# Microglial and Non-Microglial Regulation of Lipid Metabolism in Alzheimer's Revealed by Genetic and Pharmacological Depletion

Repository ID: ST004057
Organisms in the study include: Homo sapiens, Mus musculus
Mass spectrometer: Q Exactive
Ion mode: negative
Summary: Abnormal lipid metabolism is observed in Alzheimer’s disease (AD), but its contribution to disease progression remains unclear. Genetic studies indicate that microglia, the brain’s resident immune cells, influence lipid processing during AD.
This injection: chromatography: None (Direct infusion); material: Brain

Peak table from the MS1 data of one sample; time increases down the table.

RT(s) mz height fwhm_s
4 555.077 3.9e4 6
4 820.603 3.7e4 4
5 629.095 4.3e4 8
5 794.164 4.2e4 3
5 705.944 3.6e4 6
5 629.373 4.3e4 25
6 880.610 3.8e4 8
6 872.634 3.7e4 3
8 652.948 4.4e4 5
9 813.543 3.8e4 6
9 746.428 3.6e4 3
9 987.915 4.1e4 6
9 838.536 3.8e4 4
9 881.536 2.9e4 6
10 894.574 3.7e4 5
10 933.920 3.6e4 4
10 890.680 3.4e4 7
11 975.917 4.7e4 10
11 778.474 4.6e4 5
11 568.265 4.6e4 12
11 834.945 4.4e4 5
11 760.582 4.0e4 5
11 689.482 3.4e4 8
11 870.943 3.4e4 7
11 648.124 3.4e4 5
11 834.575 3.7e4 13
15 750.933 4.1e4 5
15 755.941 4.1e4 7
15 917.923 3.0e4 2
16 894.480 4.6e4 7
16 893.617 4.6e4 8
16 702.945 4.6e4 8
16 654.556 4.3e4 5
16 783.567 4.1e4 4
16 884.941 4.0e4 7
16 685.587 4.0e4 8
16 860.937 3.9e4 17
16 542.949 3.6e4 3
17 680.572 4.1e4 17
17 975.917 4.1e4 6
17 631.541 4.1e4 8
17 732.551 3.8e4 11
17 786.926 3.7e4 5
17 652.948 3.6e4 3
17 879.496 3.4e4 6
17 786.847 4.2e4 15
17 794.946 4.0e4 6
17 711.451 3.8e4 6
17 627.528 3.6e4 5
19 523.228 3.3e4 7
19 834.574 4.5e4 2
19 696.476 4.1e4 15
19 791.596 4.1e4 5
19 836.922 3.8e4 10
20 735.470 3.3e4 7
21 542.949 4.6e4 8
21 785.486 4.4e4 12
21 890.680 3.1e4 8
21 879.496 2.8e4 4
22 845.542 4.3e4 12
22 836.469 3.6e4 3
23 806.494 4.5e4 11
23 732.551 3.8e4 4
23 808.558 3.4e4 3
23 851.570 3.2e4 4
23 718.529 2.9e4 4
24 933.919 4.5e4 6
24 800.562 3.8e4 7
24 618.963 2.8e4 9
25 942.922 4.1e4 6
25 894.574 3.7e4 4
25 565.366 3.5e4 4
25 867.927 4.4e4 3
26 702.541 4.3e4 8
27 730.562 3.0e4 4
27 934.937 2.5e4 4
28 819.571 4.1e4 26
28 879.497 3.2e4 6
28 770.424 3.2e4 4
29 916.650 4.3e4 4
29 781.473 3.5e4 5
29 780.469 3.4e4 14
29 926.928 3.1e4 4
31 971.921 3.8e4 13
31 783.528 3.5e4 9
31 711.451 2.5e4 3
31 558.330 4.3e4 13
31 534.952 4.2e4 12
31 836.469 4.0e4 6
31 785.486 3.9e4 3
31 894.480 3.6e4 10
31 754.512 3.2e4 12
31 655.504 3.1e4 14
31 820.540 2.9e4 5
32 680.571 4.1e4 8
32 851.588 3.2e4 7
32 681.500 2.9e4 6
32 867.927 2.8e4 5
32 701.509 3.8e4 5
32 770.424 3.6e4 3
32 865.567 3.1e4 5
33 992.919 3.7e4 4
33 877.669 3.6e4 4
33 855.934 4.2e4 9
33 905.931 4.0e4 6
33 821.932 3.9e4 9
33 702.945 3.4e4 11
33 802.938 3.1e4 3
33 568.966 2.6e4 3
34 656.572 4.5e4 10
34 551.953 4.0e4 5
34 523.228 3.8e4 14
34 805.938 3.6e4 3
34 784.440 3.6e4 7
34 673.478 3.6e4 6
34 676.962 3.2e4 6
34 720.952 3.0e4 4
35 670.956 4.4e4 5
35 725.935 3.7e4 6
35 570.962 3.7e4 11
35 849.572 2.7e4 6
36 692.483 2.9e4 10
36 818.578 2.7e4 4
37 975.917 4.2e4 8
37 845.542 4.2e4 2
37 992.919 3.7e4 3
37 746.555 3.6e4 3
37 718.956 3.2e4 7
37 934.937 3.2e4 9
37 620.959 3.1e4 4
37 848.563 2.8e4 4
37 507.233 2.7e4 5
37 570.945 4.1e4 18
37 560.400 3.8e4 25
37 542.949 3.7e4 7
37 750.933 3.6e4 8
37 942.922 3.5e4 5
37 817.931 3.2e4 4
37 785.486 2.9e4 6
37 910.934 2.8e4 4
38 520.949 3.1e4 5
39 509.213 2.3e4 6
40 881.536 4.3e4 14
40 987.916 4.2e4 4
40 850.518 3.8e4 7
40 835.605 3.5e4 4
41 874.649 4.2e4 9
41 860.937 4.2e4 3
41 527.444 3.9e4 5
41 626.948 3.9e4 7
41 942.921 3.8e4 3
41 544.369 3.8e4 16
41 876.525 3.6e4 7
42 841.498 3.9e4 4
42 545.318 4.5e4 4
42 651.473 4.1e4 5
42 843.590 3.2e4 3
44 800.562 4.3e4 19
44 879.497 4.1e4 4
44 523.228 2.7e4 4
44 889.667 3.5e4 18
44 818.579 3.4e4 7
45 926.928 4.4e4 4
45 501.279 3.6e4 4
45 795.593 3.3e4 7
45 878.518 3.2e4 11
45 645.126 3.5e4 5
46 720.856 4.6e4 5
46 894.573 4.6e4 3
46 852.838 4.5e4 15
46 877.669 4.2e4 16
46 817.931 4.0e4 7
46 910.934 3.9e4 5
46 903.602 3.8e4 9
46 759.470 3.4e4 7
47 987.915 4.7e4 2
47 804.550 4.5e4 4
47 902.517 4.1e4 5
48 770.566 4.6e4 5
48 702.541 4.5e4 6
48 655.504 4.4e4 7
48 770.424 4.0e4 7
48 746.558 3.8e4 2
48 857.535 2.8e4 3
48 525.244 3.4e4 5
49 851.588 4.0e4 7
49 808.544 4.0e4 10
49 835.575 2.8e4 6
50 831.627 2.6e4 4
50 546.311 4.5e4 10
50 890.680 4.3e4 3
51 776.495 4.2e4 18
51 680.571 4.1e4 16
52 627.528 3.0e4 4
53 855.934 4.5e4 4
53 631.541 4.2e4 10
53 655.504 3.6e4 9
53 673.477 3.4e4 5
53 802.938 3.3e4 4
54 832.540 4.7e4 7
